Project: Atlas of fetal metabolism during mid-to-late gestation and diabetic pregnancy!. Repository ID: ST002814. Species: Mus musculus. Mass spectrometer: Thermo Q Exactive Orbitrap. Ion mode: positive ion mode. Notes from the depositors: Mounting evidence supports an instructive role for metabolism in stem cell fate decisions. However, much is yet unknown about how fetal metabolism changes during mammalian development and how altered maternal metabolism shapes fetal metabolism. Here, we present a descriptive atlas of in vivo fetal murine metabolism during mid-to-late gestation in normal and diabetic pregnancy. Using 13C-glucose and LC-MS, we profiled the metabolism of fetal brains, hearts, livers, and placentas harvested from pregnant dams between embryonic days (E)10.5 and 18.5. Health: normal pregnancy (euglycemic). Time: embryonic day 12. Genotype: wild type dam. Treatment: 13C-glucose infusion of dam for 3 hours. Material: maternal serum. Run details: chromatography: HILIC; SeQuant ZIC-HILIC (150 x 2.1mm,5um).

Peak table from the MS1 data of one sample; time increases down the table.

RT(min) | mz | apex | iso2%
3.94 | 114.035 | 1.2e5 | -
3.94 | 149.081 | 1.1e5 | -
3.94 | 114.062 | 7.6e4 | -
3.94 | 199.156 | 5.9e4 | -
3.94 | 215.102 | 3.4e4 | -
3.94 | 114.051 | 3.2e4 | -
3.94 | 114.049 | 2.1e4 | -
3.94 | 332.151 | 1.8e4 | -
3.94 | 288.154 | 1.7e4 | -
3.94 | 207.039 | 1.3e4 | -
3.94 | 104.083 | 1.3e4 | -
3.99 | 229.154 | 2.8e5 | -
3.99 | 114.055 | 2.5e5 | -
3.99 | 297.164 | 2.3e5 | -
3.99 | 226.082 | 1.8e5 | -
3.99 | 181.052 | 1.7e5 | -
3.99 | 208.118 | 1.4e5 | -
3.99 | 200.237 | 1.2e5 | -
3.99 | 166.110 | 1.1e5 | -
3.99 | 166.143 | 1.1e5 | -
3.99 | 237.086 | 1.0e5 | -
3.99 | 277.147 | 7.9e4 | -
3.99 | 114.099 | 6.6e4 | -
3.99 | 114.063 | 5.5e4 | -
3.99 | 442.363 | 5.3e4 | -
3.99 | 143.118 | 4.5e4 | -
3.99 | 158.111 | 3.9e4 | -
3.99 | 138.055 | 3.0e4 | -
3.99 | 447.357 | 2.6e4 | -
3.99 | 339.140 | 2.4e4 | -
3.99 | 407.212 | 2.4e4 | -
3.99 | 336.191 | 2.3e4 | -
3.99 | 210.124 | 2.0e4 | -
3.99 | 196.118 | 1.9e4 | -
3.99 | 452.320 | 1.4e4 | -
3.99 | 220.145 | 1.4e4 | -
4.04 | 276.143 | 2.3e5 | -
4.04 | 148.133 | 1.9e5 | -
4.04 | 377.173 | 1.8e5 | -
4.04 | 350.120 | 9.4e4 | 19
4.04 | 212.084 | 6.9e4 | -
4.04 | 404.217 | 6.3e4 | -
4.04 | 212.105 | 5.9e4 | -
4.04 | 322.156 | 5.7e4 | -
4.04 | 167.083 | 5.7e4 | -
4.04 | 188.068 | 5.1e4 | -
4.04 | 331.164 | 4.9e4 | -
4.04 | 103.054 | 4.0e4 | -
4.04 | 328.189 | 3.9e4 | -
4.04 | 278.150 | 3.9e4 | -
4.04 | 209.121 | 3.9e4 | -
4.04 | 150.076 | 3.8e4 | -
4.04 | 158.170 | 3.7e4 | -
4.04 | 652.374 | 2.9e4 | -
4.04 | 346.131 | 2.5e4 | -
4.04 | 158.131 | 1.7e4 | -
4.04 | 254.123 | 1.5e4 | -
4.10 | 316.136 | 2.6e5 | 16
4.10 | 166.072 | 2.6e5 | -
4.10 | 117.102 | 1.5e5 | -
4.10 | 166.063 | 1.4e5 | -
4.10 | 166.029 | 1.2e5 | -
4.10 | 298.114 | 1.2e5 | -
4.10 | 114.034 | 1.1e5 | -
4.10 | 212.062 | 9.8e4 | -
4.10 | 166.141 | 9.6e4 | -
4.10 | 166.093 | 9.0e4 | -
4.10 | 212.013 | 7.8e4 | -
4.10 | 266.140 | 6.7e4 | -
4.10 | 240.142 | 6.2e4 | -
4.10 | 158.096 | 5.9e4 | -
4.10 | 212.174 | 5.7e4 | -
4.10 | 147.113 | 5.7e4 | -
4.10 | 158.064 | 5.1e4 | -
4.10 | 406.132 | 4.9e4 | -
4.10 | 282.163 | 4.9e4 | -
4.10 | 505.241 | 4.9e4 | -
4.10 | 210.050 | 4.8e4 | -
4.10 | 137.063 | 4.6e4 | -
4.10 | 166.092 | 4.1e4 | -
4.10 | 149.059 | 4.0e4 | -
4.10 | 215.094 | 3.8e4 | -
4.10 | 166.115 | 3.6e4 | -
4.10 | 214.137 | 3.5e4 | -
4.10 | 137.122 | 3.5e4 | -
4.10 | 301.138 | 3.0e4 | -
4.10 | 332.109 | 2.8e4 | -
4.10 | 131.049 | 2.6e4 | -
4.10 | 324.128 | 2.6e4 | -
4.10 | 212.137 | 2.2e4 | -
4.10 | 472.180 | 1.9e4 | -
4.10 | 183.068 | 1.8e4 | -
4.10 | 360.068 | 1.7e4 | -
4.10 | 294.171 | 1.5e4 | -
4.15 | 162.076 | 1.8e5 | -
4.15 | 302.159 | 8.6e4 | -
4.15 | 446.218 | 8.4e4 | -
4.15 | 168.123 | 3.9e4 | -
4.15 | 339.089 | 3.2e4 | -
4.15 | 118.065 | 2.5e4 | -
